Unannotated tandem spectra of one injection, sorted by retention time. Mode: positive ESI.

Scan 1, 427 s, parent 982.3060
{"moz": [73.046,149.044,207.031,221.084,223.066,266.999,267.994,268.983,281.050,324.990,341.018,342.018,343.015,355.070,356.072,357.068,371.102,372.102,429.093,430.089,493.381,959.998,963.687,980.729,980.766],
 "I": [5,4,5,3,4,21,4,3,47,3,45,17,3,100,34,12,6,4,24,9,2,2,3,3,3]}

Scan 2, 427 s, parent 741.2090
{"moz": [73.052,191.078,192.082,221.088,281.038,281.059,313.152,341.016,342.011,355.072,355.094,429.089,463.362,464.374,484.363,502.376,503.381,504.122,551.329,599.519,601.517,602.498,602.524,602.547,645.374,650.534,723.599,739.622],
 "I": [9,19,8,14,26,21,11,41,11,30,14,12,13,8,10,17,28,9,8,10,100,21,21,15,14,10,18,35]}

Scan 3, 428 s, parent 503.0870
{"moz": [147.069,149.047,150.048,164.068,207.039,219.184,267.002,281.051,281.065,282.052,283.054,284.052,299.059,326.965,341.016,400.985,401.983,402.005,402.988,407.905,415.034,418.997,460.948,461.293,462.944,489.043,489.067,501.377],
 "I": [6,12,3,3,3,2,5,36,8,14,3,3,4,14,6,100,23,6,3,3,9,4,6,3,5,5,6,30]}

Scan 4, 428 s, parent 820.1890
{"moz": [207.033,223.062,267.001,281.049,282.049,297.072,326.960,341.020,355.069,355.082,356.065,356.078,357.057,359.246,400.983,401.990,415.017,415.035,415.054,462.948,475.019,489.053,490.052,505.081,552.278,563.081,564.088,818.644],
 "I": [39,36,36,100,60,24,23,36,92,51,27,18,26,24,78,17,14,17,22,27,16,62,29,14,12,40,20,20]}

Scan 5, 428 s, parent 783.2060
{"moz": [86.099,124.998,145.098,184.073,184.111,185.066,268.006,355.091,495.351,501.368,503.235,527.338,626.458,696.524,697.536,723.502,781.598,783.206],
 "I": [8,2,3,100,2,2,3,2,2,3,2,3,4,2,2,2,5,10]}

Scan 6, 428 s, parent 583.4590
{"moz": [89.063,133.086,174.055,177.117,265.167,301.221,341.019,405.988,472.104,473.322,474.475,476.999,529.381,541.441],
 "I": [30,32,18,22,26,27,25,20,15,60,12,25,100,24]}

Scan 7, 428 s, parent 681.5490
{"moz": [145.096,146.069,169.105,175.090,183.086,209.132,221.133,241.142,249.132,277.158,280.264,304.156,309.176,309.194,339.176,604.524,628.582,631.513,646.593,646.636,663.525,664.625,665.622,665.662,666.600,666.634,667.542,681.544],
 "I": [11,6,14,6,8,13,7,7,12,17,10,6,14,10,6,9,7,19,7,9,14,38,22,12,7,21,12,100]}

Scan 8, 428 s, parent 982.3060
{"moz": [73.046,207.034,223.063,266.998,267.995,281.051,282.053,283.056,341.017,342.017,343.020,344.023,355.071,356.071,357.065,358.057,371.101,372.106,415.039,416.034,429.088,430.077,430.092,431.088,432.089,445.121,653.469,980.728],
 "I": [5,3,9,18,5,44,17,4,47,17,8,3,100,38,13,4,13,4,3,3,31,4,10,4,3,5,4,11]}

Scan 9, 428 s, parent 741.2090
{"moz": [87.047,146.145,148.068,155.099,162.053,176.070,281.048,341.004,343.013,355.068,465.371,484.356,502.359,503.379,575.507,598.510,599.504,600.497,601.522,601.974,602.520,603.527,713.539,721.503,726.590,739.465,739.534,739.601],
 "I": [13,10,10,9,12,9,17,11,15,25,13,22,14,50,38,17,14,22,100,10,64,16,12,13,16,14,10,49]}

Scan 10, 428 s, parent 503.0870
{"moz": [73.048,111.086,147.069,148.071,149.044,149.131,161.071,267.001,281.052,281.184,282.054,283.053,300.063,326.972,341.301,386.943,400.983,401.984,405.335,415.030,417.033,418.990,461.283,463.952,474.033,489.055,490.065,501.377],
 "I": [4,5,15,6,7,5,6,4,52,5,8,4,5,8,4,3,100,32,4,16,8,3,4,4,4,13,6,52]}

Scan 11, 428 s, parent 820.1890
{"moz": [140.075,149.044,223.067,266.991,281.053,282.052,342.021,342.069,355.066,356.074,357.077,400.973,400.992,401.986,402.973,415.036,415.052,416.038,417.032,475.004,478.354,489.062,490.057,491.029,491.050,505.071,563.065,818.609],
 "I": [13,27,24,23,35,15,18,14,100,25,17,24,43,44,21,48,18,14,19,14,16,71,37,22,22,14,29,39]}

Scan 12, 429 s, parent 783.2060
{"moz": [86.097,184.073,185.071,337.275,467.261,695.523,696.521,723.488,752.566,781.587],
 "I": [4,100,2,3,3,2,2,3,2,2]}

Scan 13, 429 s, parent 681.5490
{"moz": [161.117,175.075,193.013,193.116,203.116,249.153,249.164,277.155,280.276,295.191,309.185,352.255,400.981,401.286,595.479,626.454,631.495,632.513,643.438,643.467,662.416,663.539,664.533,664.626,665.546,665.620,665.648,681.548],
 "I": [8,10,8,10,9,11,16,29,12,9,16,9,12,13,8,9,12,19,8,11,10,38,27,47,13,15,17,100]}

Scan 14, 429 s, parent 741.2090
{"moz": [149.136,225.098,231.139,281.045,288.189,341.007,355.067,357.067,360.179,366.285,377.320,443.807,460.296,483.352,483.370,486.367,501.358,503.385,575.490,599.500,601.523,602.518,603.524,639.513,681.488,702.483,739.559,739.621],
 "I": [7,8,5,12,4,12,14,5,5,10,5,7,5,8,4,5,5,16,10,19,100,30,6,5,6,7,6,32]}

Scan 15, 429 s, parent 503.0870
{"moz": [110.061,125.092,147.062,149.043,150.046,223.063,281.052,282.049,284.054,326.969,341.008,342.026,394.367,395.369,400.980,400.998,401.986,415.024,416.029,416.051,417.040,460.944,461.426,466.286,489.035,489.058,501.371,501.549],
 "I": [5,5,6,4,9,5,34,9,3,13,12,3,11,5,100,40,21,7,12,5,5,5,6,5,3,13,97,6]}

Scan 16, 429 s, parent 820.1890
{"moz": [147.071,207.041,266.982,281.053,282.070,283.078,339.295,355.078,356.076,357.060,359.023,381.235,400.986,401.987,403.980,415.038,474.991,479.344,489.058,490.056,491.056,520.392,563.075,581.110,736.933,803.704,818.565,818.612],
 "I": [15,24,13,55,15,13,15,53,30,28,13,25,100,43,29,33,21,13,44,45,31,13,20,13,18,16,16,25]}

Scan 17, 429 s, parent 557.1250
{"moz": [60.984,131.852,138.134,151.116,157.153,174.154,178.154,223.086,224.083,279.225,313.236,327.205,345.021,357.074,360.063,364.788,377.125,393.737,473.354,475.543,519.404,540.424],
 "I": [71,35,100,51,36,41,49,49,61,55,36,58,34,48,41,42,37,44,47,81,48,47]}

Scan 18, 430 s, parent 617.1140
{"moz": [121.099,262.248,281.054,282.050,283.043,284.045,356.067,357.058,357.077,358.081,359.070,576.421,577.405,577.433,599.508,615.494,617.120],
 "I": [1,1,1,1,3,1,1,1,1,1,1,1,1,1,1,5,100]}

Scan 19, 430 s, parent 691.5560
{"moz": [69.069,155.088,171.116,259.208,269.098,269.227,316.157,396.378,409.292,427.317,634.431,647.431,648.413,649.439,651.503,652.427,653.475,653.521,660.495,674.645,691.551],
 "I": [1,1,1,1,1,1,1,1,1,1,1,1,1,1,1,1,1,1,1,1,100]}

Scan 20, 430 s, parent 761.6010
{"moz": [73.047,86.095,184.074,185.076,186.080,207.033,223.065,266.996,281.046,282.047,341.016,342.012,355.069,356.063,356.076,357.074,371.089,415.037,429.088,457.230,477.356,480.403,498.381,578.514,673.542,674.544,719.584,759.633],
 "I": [9,9,100,7,6,6,11,8,11,7,12,8,32,10,18,13,6,8,6,10,7,6,8,6,14,23,7,6]}

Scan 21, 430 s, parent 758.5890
{"moz": [86.095,124.999,184.074,185.070,185.080,207.032,223.071,249.109,281.050,341.016,355.050,355.072,356.073,415.040,427.300,429.070,445.337,479.366,498.381,538.330,671.514,673.554,674.538,717.524,717.560,717.596,718.537,758.593],
 "I": [8,5,100,3,3,3,4,2,11,7,2,18,3,3,2,4,3,3,5,3,6,4,3,3,4,4,2,26]}

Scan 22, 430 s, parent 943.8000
{"moz": [223.154,237.113,245.125,293.210,328.287,493.405,517.364,533.409,598.489,600.499,611.478,613.486,614.514,627.476,631.506,636.531,645.423,658.495,665.526,674.470,685.477,687.515,703.548,844.602,875.717,924.721,941.700,941.729],
 "I": [25,18,20,22,24,43,16,22,16,19,36,100,20,21,24,19,17,22,23,17,25,26,20,30,23,19,22,43]}

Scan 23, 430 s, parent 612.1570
{"moz": [73.048,207.032,208.034,223.063,224.066,225.040,266.998,281.051,282.052,283.050,297.084,299.060,355.069,356.070,357.066,358.067,371.095],
 "I": [2,19,3,20,4,3,8,100,24,12,4,3,57,21,11,3,3]}

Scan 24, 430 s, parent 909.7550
{"moz": [221.093,247.170,261.212,267.002,282.049,337.247,341.018,355.069,356.076,400.983,415.034,429.093,531.315,579.105,597.483,599.483,611.438,613.469,613.492,614.466,615.484,617.511,653.479,654.268,767.383,858.683,892.655,907.721],
 "I": [23,18,26,27,24,25,90,100,66,21,19,27,38,19,41,24,20,70,23,56,16,23,61,16,23,17,32,38]}

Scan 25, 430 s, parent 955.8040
{"moz": [135.115,257.250,337.274,337.293,339.248,341.011,342.022,353.231,354.233,355.064,384.013,557.275,599.486,605.496,615.511,628.589,640.501,658.576,672.505,673.471,673.511,675.517,784.581,831.242,844.564,913.649,925.555,953.746],
 "I": [63,40,27,31,31,28,32,100,32,30,27,26,27,66,27,34,36,64,46,46,44,48,54,31,29,28,42,94]}

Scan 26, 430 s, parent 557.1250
{"moz": [109.100,133.087,209.033,221.133,272.214,279.059,279.092,279.234,307.237,343.020,345.271,376.239,400.983,413.171,415.043,429.082,448.353,473.358,473.374,488.035,489.063,502.337,516.488,539.460,542.848,546.806,552.863,555.415],
 "I": [80,55,74,57,51,42,44,51,93,44,94,44,57,61,67,48,64,81,46,47,56,49,100,61,56,87,59,49]}

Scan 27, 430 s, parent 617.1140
{"moz": [73.045,207.035,208.029,209.025,224.081,225.063,261.223,281.050,282.050,282.061,283.050,284.047,284.060,285.039,285.055,355.073,356.071,357.069,358.059,358.078,359.066,360.068,417.226,543.180,575.409,577.417,615.500,617.118],
 "I": [1,2,1,1,1,1,1,1,2,1,6,1,1,1,1,1,1,3,1,1,3,1,1,1,1,1,7,100]}

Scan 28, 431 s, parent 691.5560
{"moz": [69.070,246.075,316.150,337.154,351.260,351.276,353.259,407.288,432.334,435.341,459.385,512.080,516.443,592.513,649.432,650.440,651.429,653.441,656.563,691.547],
 "I": [1,1,4,1,1,1,1,1,1,1,1,1,1,1,1,1,1,1,1,100]}

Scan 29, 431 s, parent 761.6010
{"moz": [86.097,173.083,184.075,185.074,224.055,267.001,281.048,282.056,283.049,341.007,355.068,356.063,357.075,372.102,416.031,429.090,431.094,463.299,465.391,489.057,498.367,563.076,672.537,673.542,674.545,686.575,743.550,759.544],
 "I": [16,11,100,10,5,10,20,8,7,8,28,13,10,5,5,5,5,5,4,7,11,6,7,18,14,8,4,9]}

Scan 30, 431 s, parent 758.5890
{"moz": [125.002,184.073,185.075,281.050,282.041,341.021,342.017,355.068,356.071,429.085,588.444,671.518,673.524,673.553,697.549,720.602,758.598],
 "I": [5,100,10,5,3,3,2,9,2,2,2,2,3,3,2,2,9]}

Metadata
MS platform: Xevo TQ MS
Run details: run type: blank
Project: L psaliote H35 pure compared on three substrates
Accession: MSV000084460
